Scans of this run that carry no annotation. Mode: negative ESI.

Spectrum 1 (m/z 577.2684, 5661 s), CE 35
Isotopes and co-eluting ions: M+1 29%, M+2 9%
207.1697[72]
224.9672[999]
299.0882[803]
317.2332[60]
520.7870[44]

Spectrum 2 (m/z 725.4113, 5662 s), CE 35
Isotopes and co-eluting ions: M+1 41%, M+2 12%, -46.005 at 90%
297.0612[365]
581.0450[297]
625.0069[357]
634.7505[256]
667.3653[572]
678.9205[252]
680.3369[999]
694.5801[458]
708.9393[865]
709.6257[296]

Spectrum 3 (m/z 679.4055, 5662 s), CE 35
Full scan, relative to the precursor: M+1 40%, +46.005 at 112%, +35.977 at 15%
211.1568[999]
212.1643[673]
249.2953[688]
250.2150[508]
429.4490[299]
430.3045[403]
431.4568[368]
447.2917[265]
448.3333[321]
449.2548[298]

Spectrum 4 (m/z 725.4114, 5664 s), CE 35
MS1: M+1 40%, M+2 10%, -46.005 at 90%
211.1961[43]
395.3768[70]
447.3008[65]
579.6750[44]
635.3463[55]
678.7235[85]
679.3834[999]

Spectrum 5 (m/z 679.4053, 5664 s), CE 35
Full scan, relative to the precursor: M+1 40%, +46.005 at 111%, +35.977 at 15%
211.1179[999]
249.2998[725]
253.2131[88]
415.4128[131]
429.2775[530]
447.2244[639]
485.1441[152]

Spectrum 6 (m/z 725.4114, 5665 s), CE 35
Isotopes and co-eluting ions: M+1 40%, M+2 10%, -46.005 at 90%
234.2774[72]
430.9108[106]
446.2839[78]
452.5511[167]
643.6476[80]
664.2499[110]
664.9617[198]
679.2816[999]
680.2830[762]
708.3314[257]

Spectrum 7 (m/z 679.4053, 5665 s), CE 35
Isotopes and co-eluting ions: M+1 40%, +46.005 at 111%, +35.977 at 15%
211.1232[999]
212.2218[126]
249.2226[855]
250.3082[137]
415.4305[200]
429.2824[591]
430.3601[104]
447.2241[638]
448.3325[109]
485.1643[100]

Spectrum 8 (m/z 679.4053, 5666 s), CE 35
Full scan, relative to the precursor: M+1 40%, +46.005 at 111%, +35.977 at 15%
211.0818[999]
212.1755[772]
249.2445[716]
250.1965[659]
429.3101[319]
430.3454[288]
431.5013[214]
447.1921[442]
448.2099[379]
449.2474[640]

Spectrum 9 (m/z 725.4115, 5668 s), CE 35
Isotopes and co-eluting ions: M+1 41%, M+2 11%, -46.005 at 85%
249.1403[55]
429.2870[81]
679.2984[999]
707.4769[70]

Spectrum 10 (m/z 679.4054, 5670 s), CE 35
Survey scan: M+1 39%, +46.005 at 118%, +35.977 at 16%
211.1299[999]
212.1984[148]
249.2036[794]
250.2300[150]
415.4792[173]
429.2248[554]
430.3711[183]
447.2198[534]
448.3041[167]
485.1731[113]

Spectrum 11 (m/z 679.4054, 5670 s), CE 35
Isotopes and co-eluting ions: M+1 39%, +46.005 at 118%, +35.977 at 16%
211.0771[999]
212.1816[744]
213.1587[310]
249.2723[694]
250.2542[776]
429.2609[488]
430.3448[368]
431.2825[291]
448.2908[631]
449.1522[354]

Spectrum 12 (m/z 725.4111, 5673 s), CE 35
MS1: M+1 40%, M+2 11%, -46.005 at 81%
211.1556[40]
249.1248[71]
250.2217[46]
447.1404[41]
448.3593[52]
679.2277[999]
680.3785[765]
681.9025[40]
707.5456[59]
708.6325[45]

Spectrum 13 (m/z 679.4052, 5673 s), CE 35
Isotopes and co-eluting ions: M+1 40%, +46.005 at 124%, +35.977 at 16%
211.1243[999]
212.2244[271]
249.2307[704]
250.2947[200]
415.3699[177]
429.2743[380]
430.2476[220]
447.3036[449]
448.2666[216]
485.1365[96]

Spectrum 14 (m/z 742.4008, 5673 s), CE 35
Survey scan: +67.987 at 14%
226.7451[179]
280.2159[348]
397.4805[400]
412.3636[999]
596.4077[160]
656.1982[142]
657.9141[177]
696.7366[471]
710.4958[267]
724.4771[202]

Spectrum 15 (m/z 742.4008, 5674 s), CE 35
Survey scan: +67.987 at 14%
267.0825[369]
388.3928[163]
412.2250[920]
413.3068[274]
507.3338[999]
613.7635[169]
698.5331[208]
699.7402[186]
724.7900[160]
725.6020[135]

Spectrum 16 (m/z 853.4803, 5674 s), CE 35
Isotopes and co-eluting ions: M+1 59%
306.1287[123]
723.2399[220]
762.5356[215]
774.5095[104]
781.4292[86]
806.6454[194]
807.3333[999]
809.6441[133]
835.7963[141]
836.6708[93]

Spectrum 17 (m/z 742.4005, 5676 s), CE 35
311.3129[282]
412.4667[999]
505.5136[436]
515.4004[222]
545.3935[843]
594.7472[380]
638.3942[237]
658.2404[193]
695.7866[393]
724.7022[218]

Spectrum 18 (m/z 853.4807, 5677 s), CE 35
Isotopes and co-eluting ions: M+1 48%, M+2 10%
551.7117[78]
722.5765[51]
740.3802[67]
749.3644[51]
768.4634[115]
807.2480[999]
809.7292[91]
810.7390[52]
817.2739[64]
834.9037[87]

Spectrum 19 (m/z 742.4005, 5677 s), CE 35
412.3167[999]
507.4684[339]
617.4129[120]
663.5865[113]
671.2276[144]
673.4456[168]
681.7582[254]
699.1851[211]
710.5324[149]
725.3759[212]

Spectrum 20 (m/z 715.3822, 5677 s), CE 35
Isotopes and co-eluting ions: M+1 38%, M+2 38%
211.2465[155]
249.2781[105]
250.1030[52]
447.2037[79]
474.8085[72]
671.1964[81]
679.3318[999]
680.2335[565]
681.2639[271]
694.6871[76]

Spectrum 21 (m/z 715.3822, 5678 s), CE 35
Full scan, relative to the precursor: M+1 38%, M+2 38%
211.2549[85]
212.0384[52]
249.1544[80]
429.4320[55]
447.3075[120]
599.8632[43]
679.2123[730]
680.2535[999]
680.8704[44]
699.7457[67]

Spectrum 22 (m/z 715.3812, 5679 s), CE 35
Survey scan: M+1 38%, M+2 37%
211.2026[78]
447.3674[66]
679.2684[999]

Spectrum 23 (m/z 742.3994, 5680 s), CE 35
310.9827[466]
353.2348[201]
412.2887[999]
484.3344[220]
506.2489[136]
698.2049[342]
698.8148[151]
699.8782[163]
714.6546[158]
724.5461[563]

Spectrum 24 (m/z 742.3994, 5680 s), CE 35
279.3360[719]
297.0310[309]
371.3219[266]
412.3986[365]
507.3425[999]
653.3156[451]
685.3486[401]
707.5255[266]
713.8129[361]
724.4818[469]

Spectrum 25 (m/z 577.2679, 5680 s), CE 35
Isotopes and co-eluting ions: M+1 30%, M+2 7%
207.0527[94]
225.0794[852]
226.0927[104]
299.1116[999]
300.1646[127]
317.1179[58]

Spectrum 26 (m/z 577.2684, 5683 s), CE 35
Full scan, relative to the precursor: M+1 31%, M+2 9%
164.8914[102]
207.0385[125]
225.0137[999]
277.3110[199]
299.1098[894]
317.0671[59]

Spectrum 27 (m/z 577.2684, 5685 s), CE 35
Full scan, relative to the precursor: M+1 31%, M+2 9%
164.9899[96]
207.0043[56]
225.0600[999]
225.9604[153]
277.2787[111]
278.3294[84]
299.0688[867]
300.0973[119]
317.0553[64]
535.3572[43]

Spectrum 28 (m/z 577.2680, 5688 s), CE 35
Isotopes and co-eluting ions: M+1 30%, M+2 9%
165.0097[61]
188.9751[51]
207.1107[66]
225.0531[999]
299.1866[922]
521.3980[43]

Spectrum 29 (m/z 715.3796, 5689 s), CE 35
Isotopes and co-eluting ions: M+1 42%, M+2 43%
211.0514[90]
242.1424[43]
391.0658[64]
447.3141[131]
461.4164[56]
678.7094[57]
679.3576[999]
696.4729[49]
697.4729[46]

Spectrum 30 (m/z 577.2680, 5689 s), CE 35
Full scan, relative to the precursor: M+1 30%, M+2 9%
164.9768[52]
207.0631[86]
225.0360[999]
225.9760[57]
299.0957[980]
300.1647[93]
317.1866[57]

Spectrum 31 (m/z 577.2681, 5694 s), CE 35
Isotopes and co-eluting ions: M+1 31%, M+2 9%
165.0570[42]
207.0441[128]
225.0460[999]
277.3121[198]
299.0843[963]
317.1127[59]
493.0979[50]

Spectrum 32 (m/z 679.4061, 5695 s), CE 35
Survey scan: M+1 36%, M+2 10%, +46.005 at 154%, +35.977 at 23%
211.0889[999]
212.0625[164]
249.2049[511]
253.2750[156]
429.2754[294]
430.3013[379]
447.1596[524]
448.2736[380]
636.2384[166]
661.8082[115]

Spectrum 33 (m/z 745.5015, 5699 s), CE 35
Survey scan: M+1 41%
279.3063[999]
391.3629[110]
415.3135[213]
483.4227[49]
489.4415[128]
507.4544[97]
681.0466[227]
701.0276[41]

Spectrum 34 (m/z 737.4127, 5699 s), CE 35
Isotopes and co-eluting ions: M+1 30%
691.2691[999]

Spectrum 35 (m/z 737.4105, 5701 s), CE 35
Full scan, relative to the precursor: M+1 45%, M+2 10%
691.3413[999]

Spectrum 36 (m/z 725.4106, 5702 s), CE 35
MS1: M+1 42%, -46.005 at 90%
211.1400[104]
389.3389[51]
429.2836[53]
447.3231[57]
491.3307[98]
523.9166[59]
613.5256[105]
671.4134[74]
679.2316[999]
707.2819[362]

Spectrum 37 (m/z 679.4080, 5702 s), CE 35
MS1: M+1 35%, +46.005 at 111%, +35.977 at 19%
211.2260[999]
249.2647[771]
429.3291[521]
447.2957[466]
539.3316[146]
557.3794[131]
615.2893[334]
633.2232[132]
635.2028[598]
661.4774[195]

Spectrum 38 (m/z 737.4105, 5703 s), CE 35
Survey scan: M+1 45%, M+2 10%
279.2578[84]
691.8652[292]
692.4929[999]

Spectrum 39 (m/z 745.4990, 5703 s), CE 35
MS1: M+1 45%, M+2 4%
255.2601[675]
279.2225[999]
391.3858[93]
415.3963[175]
483.2167[81]
489.4279[118]
507.4851[101]
681.0965[267]
701.4627[44]
727.4467[58]

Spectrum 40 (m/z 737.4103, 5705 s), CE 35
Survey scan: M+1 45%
691.2890[999]

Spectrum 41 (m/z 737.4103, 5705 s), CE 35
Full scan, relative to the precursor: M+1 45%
691.6592[237]
692.3779[999]

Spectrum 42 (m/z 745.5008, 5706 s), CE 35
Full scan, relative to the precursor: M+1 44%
255.3033[603]
279.2874[999]
415.4041[246]
465.2617[60]
483.2900[48]
489.3391[147]
507.3231[164]
681.1761[143]

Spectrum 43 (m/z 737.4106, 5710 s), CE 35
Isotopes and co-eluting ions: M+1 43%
279.2834[51]
691.4904[271]
692.3481[999]

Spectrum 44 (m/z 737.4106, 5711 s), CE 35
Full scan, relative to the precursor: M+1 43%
692.7186[116]
693.3417[999]

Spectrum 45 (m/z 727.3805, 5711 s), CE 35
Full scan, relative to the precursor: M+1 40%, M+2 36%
414.8338[530]
623.4047[999]
663.3589[778]
680.2501[600]
681.4559[484]
683.6418[575]
690.9750[996]
691.6613[442]
695.3217[582]
709.0723[555]

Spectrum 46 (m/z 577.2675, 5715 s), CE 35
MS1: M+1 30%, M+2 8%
165.0130[56]
207.1021[133]
224.9571[934]
255.1618[71]
299.0610[999]
299.8931[46]
493.1747[195]
513.0353[222]
521.5338[49]
559.4155[100]

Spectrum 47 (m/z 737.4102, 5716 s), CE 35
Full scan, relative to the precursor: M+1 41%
279.2543[57]
692.5494[138]
693.3348[999]

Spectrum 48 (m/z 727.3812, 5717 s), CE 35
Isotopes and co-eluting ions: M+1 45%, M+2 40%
212.9770[324]
624.8973[357]
655.6183[287]
663.1448[508]
680.4644[732]
681.4338[809]
691.2797[999]
708.7036[343]
709.4355[372]
710.5323[380]

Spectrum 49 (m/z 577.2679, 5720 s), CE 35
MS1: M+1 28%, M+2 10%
164.8248[49]
225.0050[999]
255.2982[104]
277.3388[209]
299.0423[856]
300.2325[40]
493.1579[271]
513.0703[139]
522.1019[95]
559.5666[63]

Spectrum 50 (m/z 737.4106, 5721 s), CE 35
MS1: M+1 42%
279.2963[75]
691.4210[42]
692.2273[41]
693.3566[999]

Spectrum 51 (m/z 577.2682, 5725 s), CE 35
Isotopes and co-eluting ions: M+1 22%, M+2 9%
206.9585[87]
225.0149[999]
255.3221[127]
277.3331[210]
299.0988[713]
493.0939[132]
513.1435[439]
531.5598[51]
559.3285[92]

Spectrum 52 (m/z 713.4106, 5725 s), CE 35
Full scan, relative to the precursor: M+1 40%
277.2942[438]
325.1771[52]
388.7115[86]
407.3533[140]
419.3870[94]
459.1856[133]
641.5637[62]
667.1654[999]
667.7764[78]
695.0863[173]

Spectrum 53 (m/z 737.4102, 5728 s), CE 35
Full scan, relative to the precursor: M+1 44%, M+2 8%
691.3574[999]

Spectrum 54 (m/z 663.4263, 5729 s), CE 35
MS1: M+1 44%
501.3484[209]
523.4612[208]
541.3853[433]
559.1971[621]
583.1398[56]
595.3149[48]
599.3242[376]
617.2789[999]
644.5215[64]
645.6335[96]

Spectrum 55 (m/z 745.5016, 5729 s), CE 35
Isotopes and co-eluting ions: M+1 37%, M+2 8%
255.2774[607]
279.2690[999]
391.3117[111]
415.3290[191]
483.4964[57]
489.3950[166]
507.4563[96]
680.9557[183]

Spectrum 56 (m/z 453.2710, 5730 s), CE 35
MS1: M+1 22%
407.3422[999]
435.1046[47]

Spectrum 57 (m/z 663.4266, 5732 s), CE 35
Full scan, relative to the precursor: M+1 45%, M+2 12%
445.4984[58]
483.4674[250]
501.3275[161]
523.4918[132]
541.3155[524]
558.5261[65]
559.2505[793]
581.5823[56]
599.2895[238]
617.3893[999]

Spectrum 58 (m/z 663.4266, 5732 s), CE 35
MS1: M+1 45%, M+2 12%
484.4471[288]
524.6205[154]
541.3120[206]
542.3150[323]
559.1984[263]
560.4349[567]
592.3456[269]
600.4946[386]
618.4681[999]
646.1767[244]

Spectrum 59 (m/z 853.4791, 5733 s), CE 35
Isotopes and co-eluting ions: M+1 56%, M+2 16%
268.8430[83]
469.1054[127]
635.6863[107]
695.5952[102]
705.1342[80]
713.4134[106]
807.4305[999]
809.5980[172]
816.5164[126]
835.9724[101]

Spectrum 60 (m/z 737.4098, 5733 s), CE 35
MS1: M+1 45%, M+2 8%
691.2695[999]

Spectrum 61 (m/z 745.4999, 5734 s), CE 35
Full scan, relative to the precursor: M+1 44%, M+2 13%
255.3006[578]
279.2837[999]
415.2340[241]
465.4436[75]
483.5462[137]
489.3911[109]
507.5641[198]
681.0850[203]
699.0074[59]
727.7126[59]

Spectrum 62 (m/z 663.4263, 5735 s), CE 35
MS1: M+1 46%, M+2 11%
445.6902[50]
483.3696[239]
501.3056[157]
523.5031[147]
541.4341[539]
559.2911[763]
581.3934[50]
599.3908[534]
617.2606[999]
617.9811[53]

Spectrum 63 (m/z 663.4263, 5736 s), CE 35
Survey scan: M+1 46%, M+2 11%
484.4350[520]
502.0610[660]
524.6194[589]
542.2781[593]
559.5962[439]
560.4042[999]
600.4527[411]
617.7255[573]
618.4400[958]
649.2602[279]

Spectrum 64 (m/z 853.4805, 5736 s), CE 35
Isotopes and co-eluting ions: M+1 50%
355.0415[107]
366.4520[158]
432.6910[117]
806.7805[408]
807.5411[999]
808.5864[129]
809.8569[108]
816.3753[195]
817.4337[165]
835.3541[193]

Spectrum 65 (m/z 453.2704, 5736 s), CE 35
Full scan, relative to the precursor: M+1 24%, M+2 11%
407.3335[999]
435.1184[40]

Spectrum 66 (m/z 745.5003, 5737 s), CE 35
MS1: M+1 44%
279.2605[999]
391.3936[53]
415.2853[307]
465.4282[71]
483.4465[79]
489.3749[156]
507.3539[94]
680.9338[317]

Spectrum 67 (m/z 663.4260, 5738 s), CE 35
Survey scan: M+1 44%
484.5461[183]
502.4297[169]
524.4918[96]
541.3205[165]
542.3448[229]
559.3007[256]
560.3890[391]
600.3325[240]
617.1811[133]
618.4492[999]

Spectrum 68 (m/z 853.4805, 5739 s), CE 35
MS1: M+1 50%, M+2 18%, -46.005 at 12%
421.2790[137]
447.3094[178]
498.4138[152]
635.4461[173]
788.7357[134]
807.2847[999]
809.1807[229]
833.1678[196]
835.0204[122]
836.4550[192]

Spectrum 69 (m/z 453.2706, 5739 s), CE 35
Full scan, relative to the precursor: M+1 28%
407.3858[999]

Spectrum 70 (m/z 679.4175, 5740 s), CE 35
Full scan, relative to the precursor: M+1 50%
211.2670[179]
249.1396[142]
429.3507[88]
447.3185[195]
451.4672[116]
557.2160[172]
575.5780[112]
615.3148[373]
633.2733[492]
635.3432[999]

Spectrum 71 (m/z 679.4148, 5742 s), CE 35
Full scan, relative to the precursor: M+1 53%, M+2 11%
277.2792[746]
399.8517[123]
401.2784[231]
419.2878[123]
429.2504[208]
513.2532[122]
557.2596[210]
615.3268[485]
633.4001[566]
635.2265[999]

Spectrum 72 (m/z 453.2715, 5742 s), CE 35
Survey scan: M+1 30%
407.3231[999]
435.0592[55]

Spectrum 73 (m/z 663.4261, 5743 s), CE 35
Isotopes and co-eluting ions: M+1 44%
411.1730[107]
543.3904[117]
560.4311[151]
561.2758[328]
581.5118[95]
601.2388[109]
607.4607[168]
619.2783[999]
621.1065[148]
647.7749[122]

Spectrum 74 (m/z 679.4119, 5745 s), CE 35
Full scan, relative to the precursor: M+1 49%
211.2423[217]
253.1959[157]
277.3110[705]
451.3716[147]
539.4814[216]
575.2835[149]
615.2789[618]
633.2886[611]
635.2747[999]
661.1215[173]

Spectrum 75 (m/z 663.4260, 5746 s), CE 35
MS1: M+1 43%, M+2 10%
507.7020[301]
525.0169[206]
525.6381[269]
561.4573[329]
601.3276[241]
619.2631[999]
621.4370[315]
647.0598[729]
649.3846[220]
650.2142[232]

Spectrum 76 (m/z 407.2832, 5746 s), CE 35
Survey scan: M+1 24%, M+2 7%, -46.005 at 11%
343.3708[99]
389.3780[999]

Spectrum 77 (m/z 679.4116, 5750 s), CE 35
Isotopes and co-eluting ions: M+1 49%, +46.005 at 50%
212.2150[359]
277.3220[931]
278.3137[999]
401.2318[391]
402.1605[425]
419.1473[340]
513.6207[379]
558.3716[590]
634.4844[384]
636.0163[691]

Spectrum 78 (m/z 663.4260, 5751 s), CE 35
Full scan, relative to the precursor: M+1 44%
561.1066[180]
583.6906[180]
601.3315[347]
618.5419[217]
619.5767[999]
621.4412[236]
629.2954[191]
647.1855[230]
649.3503[271]
650.3428[127]

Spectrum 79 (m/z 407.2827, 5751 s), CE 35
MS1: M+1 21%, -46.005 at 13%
343.2664[86]
389.3415[999]

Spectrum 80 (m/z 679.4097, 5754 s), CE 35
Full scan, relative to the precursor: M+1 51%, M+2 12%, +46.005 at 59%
271.1932[212]
278.3087[999]
401.4022[693]
419.3030[249]
461.5618[203]
558.2756[320]
560.8515[163]
616.3884[537]
634.4335[606]
636.2996[571]

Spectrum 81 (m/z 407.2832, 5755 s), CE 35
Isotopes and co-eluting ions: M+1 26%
343.3735[80]
389.3575[999]

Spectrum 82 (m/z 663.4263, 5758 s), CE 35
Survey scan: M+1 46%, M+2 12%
483.3602[62]
501.3178[48]
523.5610[65]
541.3509[222]
559.2337[216]
599.3015[88]
617.3172[999]

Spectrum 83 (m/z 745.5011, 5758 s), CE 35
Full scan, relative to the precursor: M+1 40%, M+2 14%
255.3175[694]
279.3452[999]
415.3861[159]
465.3193[127]
483.3475[71]
489.2775[96]
507.2801[77]
681.1032[158]
701.7872[47]
727.5632[78]

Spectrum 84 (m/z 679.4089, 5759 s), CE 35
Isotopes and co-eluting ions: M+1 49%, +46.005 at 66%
277.2796[999]
278.2469[431]
401.4519[163]
402.2973[259]
415.3655[127]
558.4269[159]
574.1859[152]
616.2986[155]
636.2733[366]
662.4357[126]

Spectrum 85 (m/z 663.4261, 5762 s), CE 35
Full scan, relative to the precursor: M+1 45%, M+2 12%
447.7760[40]
542.2862[374]
600.4112[145]
618.4406[999]
649.4391[46]

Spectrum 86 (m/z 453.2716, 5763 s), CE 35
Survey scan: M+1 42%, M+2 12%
407.4231[999]
435.0756[57]

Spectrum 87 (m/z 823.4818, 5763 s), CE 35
531.4900[283]
569.4926[171]
663.8273[179]
762.3398[999]
763.9820[118]
777.4931[268]
786.6600[262]
804.7194[183]
805.5054[189]
806.3874[138]

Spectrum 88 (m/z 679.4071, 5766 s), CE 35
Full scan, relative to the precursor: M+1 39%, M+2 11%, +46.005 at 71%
235.0671[51]
277.2746[999]
401.2775[308]
419.2111[185]
513.2454[204]
557.1730[72]
615.2332[62]
633.2272[113]
635.1274[313]

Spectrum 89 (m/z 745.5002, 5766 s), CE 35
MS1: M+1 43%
255.3015[999]
279.2579[995]
391.2324[73]
415.4191[174]
465.3995[57]
483.3180[96]
489.4743[120]
507.3914[137]
681.0240[223]
728.1506[69]

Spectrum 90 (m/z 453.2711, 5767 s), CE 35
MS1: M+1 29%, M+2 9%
407.3723[999]
435.0871[52]

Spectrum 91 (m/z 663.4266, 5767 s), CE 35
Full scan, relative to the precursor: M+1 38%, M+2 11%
428.2776[67]
483.4669[64]
542.5704[61]
600.1339[64]
606.0953[52]
618.4537[999]
627.3700[55]
646.4201[56]
647.3127[104]
649.2354[51]

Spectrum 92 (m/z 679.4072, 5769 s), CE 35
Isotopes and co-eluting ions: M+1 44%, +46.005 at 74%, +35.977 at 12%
253.2223[42]
277.2756[999]
401.2373[185]
415.4597[41]
419.1879[115]
513.2163[114]
556.9155[67]
633.4514[98]
635.3400[181]
661.3276[57]

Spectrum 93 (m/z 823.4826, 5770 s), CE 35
475.4009[74]
495.5829[80]
762.3809[999]
763.4374[298]
766.5048[81]
777.1362[124]
786.6671[289]
787.6429[162]
789.1724[78]
805.5562[78]

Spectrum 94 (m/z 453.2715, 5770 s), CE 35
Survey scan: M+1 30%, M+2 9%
407.3652[999]
435.0851[55]

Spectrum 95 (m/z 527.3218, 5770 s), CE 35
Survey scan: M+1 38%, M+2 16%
443.0840[82]
471.4269[44]
509.3064[999]
510.4287[425]

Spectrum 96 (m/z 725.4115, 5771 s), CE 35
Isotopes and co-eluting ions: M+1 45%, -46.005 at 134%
355.3109[69]
402.3840[108]
579.0976[105]
625.4042[78]
641.9119[74]
679.2060[602]
680.2530[999]
707.6597[93]
708.6958[84]
709.3862[198]

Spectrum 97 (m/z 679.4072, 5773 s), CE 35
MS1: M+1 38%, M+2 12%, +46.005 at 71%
401.1846[999]
419.2922[625]
485.6994[175]
499.4888[189]
513.0271[890]
539.2631[156]
557.4305[175]
615.2021[260]
633.2803[726]
635.3634[821]

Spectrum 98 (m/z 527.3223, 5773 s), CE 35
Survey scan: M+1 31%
272.9120[47]
295.1112[55]
343.0911[48]
443.0851[170]
509.3983[999]
510.3750[254]

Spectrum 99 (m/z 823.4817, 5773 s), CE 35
355.2945[136]
719.1843[202]
722.5947[108]
737.8102[139]
762.5589[467]
763.6838[999]
777.4874[314]
786.4634[186]
804.9842[432]
805.8450[132]

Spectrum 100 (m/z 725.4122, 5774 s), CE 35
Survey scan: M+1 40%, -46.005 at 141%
387.1978[102]
443.1334[151]
625.9151[104]
654.1194[195]
679.2829[999]
680.2869[801]
682.5515[117]
690.3199[115]
707.4697[136]
708.3508[158]

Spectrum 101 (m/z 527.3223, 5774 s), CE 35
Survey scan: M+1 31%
232.0760[60]
271.9188[60]
386.4598[76]
452.2910[308]
510.4175[999]
511.3590[833]
512.4145[283]
514.1856[68]
520.0447[195]
525.4159[86]

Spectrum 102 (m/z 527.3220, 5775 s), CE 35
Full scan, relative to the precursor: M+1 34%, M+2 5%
277.3384[105]
443.0586[141]
462.9304[40]
467.6628[41]
481.0273[118]
484.1201[40]
492.2408[41]
508.7283[101]
509.3740[999]
510.3799[450]

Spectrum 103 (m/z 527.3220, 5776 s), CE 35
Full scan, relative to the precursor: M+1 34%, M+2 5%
174.8684[41]
278.1823[46]
444.0882[82]
464.5228[74]
469.1885[117]
474.0162[120]
509.7453[386]
510.4720[999]
511.3166[833]

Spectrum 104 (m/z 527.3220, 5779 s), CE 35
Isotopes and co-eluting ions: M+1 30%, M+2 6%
284.1827[63]
356.1895[54]
396.7979[58]
444.3501[68]
467.6755[73]
482.0658[68]
484.9638[76]
510.1504[999]
511.1818[466]
512.4984[56]

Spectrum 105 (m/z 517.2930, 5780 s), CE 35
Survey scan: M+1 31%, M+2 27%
275.1743[83]
368.8428[89]
405.3105[79]
413.3337[93]
419.3731[135]
463.4296[999]
471.3864[82]
481.5469[264]
498.4850[102]
499.5421[498]

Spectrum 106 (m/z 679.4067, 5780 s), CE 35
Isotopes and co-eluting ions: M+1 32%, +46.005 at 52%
271.1779[190]
277.2337[999]
278.3235[871]
401.3778[157]
420.3176[143]
514.1515[193]
615.9831[181]
634.4964[118]
636.2774[314]
648.7131[124]

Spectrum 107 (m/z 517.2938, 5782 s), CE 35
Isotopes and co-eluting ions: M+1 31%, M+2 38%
383.4005[247]
396.9700[153]
454.6715[280]
463.3724[999]
471.2678[232]
473.1694[499]
483.4597[324]
499.3121[503]
501.5627[119]
502.4280[178]

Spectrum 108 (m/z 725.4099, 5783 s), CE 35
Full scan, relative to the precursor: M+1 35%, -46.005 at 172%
293.2336[407]
612.3546[253]
665.4363[286]
678.7912[562]
679.3998[525]
681.2687[570]
689.3023[220]
696.5095[240]
704.9513[252]
707.2236[999]

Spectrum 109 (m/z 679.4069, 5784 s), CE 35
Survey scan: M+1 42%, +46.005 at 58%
277.2977[999]
278.2181[388]
402.0938[296]
419.3849[367]
513.2685[152]
514.1216[188]
616.3317[193]
634.4214[378]
635.8079[334]
636.4205[387]

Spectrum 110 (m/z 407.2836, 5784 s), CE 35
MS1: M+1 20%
389.3496[999]

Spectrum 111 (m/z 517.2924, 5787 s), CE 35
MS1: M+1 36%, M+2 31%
377.1381[96]
431.3548[134]
457.1168[113]
463.2890[999]
475.5024[115]
481.8131[178]
487.1282[257]
489.8821[204]
495.9822[112]
499.3564[608]

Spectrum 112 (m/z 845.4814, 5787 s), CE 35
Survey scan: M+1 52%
553.5494[181]
681.4868[56]
699.0087[85]
699.6605[999]
781.1561[230]

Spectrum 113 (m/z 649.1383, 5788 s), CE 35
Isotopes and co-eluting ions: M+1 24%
277.2231[85]
396.2305[82]
586.7647[249]
602.7838[115]
603.4181[83]
605.2568[999]
613.5806[110]
615.3659[64]
630.5624[211]
631.2242[90]

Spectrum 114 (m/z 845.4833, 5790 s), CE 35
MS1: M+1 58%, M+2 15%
535.5276[62]
553.5866[153]
681.5662[48]
699.5999[999]
781.1110[107]

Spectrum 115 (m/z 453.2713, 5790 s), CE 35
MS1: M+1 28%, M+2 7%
407.3711[999]
435.1332[52]

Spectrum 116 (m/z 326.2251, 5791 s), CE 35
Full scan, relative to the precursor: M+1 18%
135.0321[999]
160.0935[41]
174.0930[258]
175.1166[145]
188.9891[175]
242.1484[280]
257.2654[368]
258.3056[88]

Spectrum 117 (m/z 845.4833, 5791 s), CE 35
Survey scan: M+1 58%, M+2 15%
535.4665[56]
553.5221[147]
681.5285[46]
699.5335[999]
700.6425[435]

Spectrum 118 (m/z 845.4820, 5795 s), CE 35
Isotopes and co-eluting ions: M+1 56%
535.5292[59]
553.5089[163]
681.6370[65]
699.6379[999]
781.1469[91]

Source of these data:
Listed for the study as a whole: Petroselinum crispum, blank sample
Acquired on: LTQ-FT (Thermo Fisher Scientific)
This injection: organism: Petroselinum crispum; cultivar: Paramount; treatment: cultivation shelf grown; tissue: shoot
Study: LC-MS analysis of parsley
Accession: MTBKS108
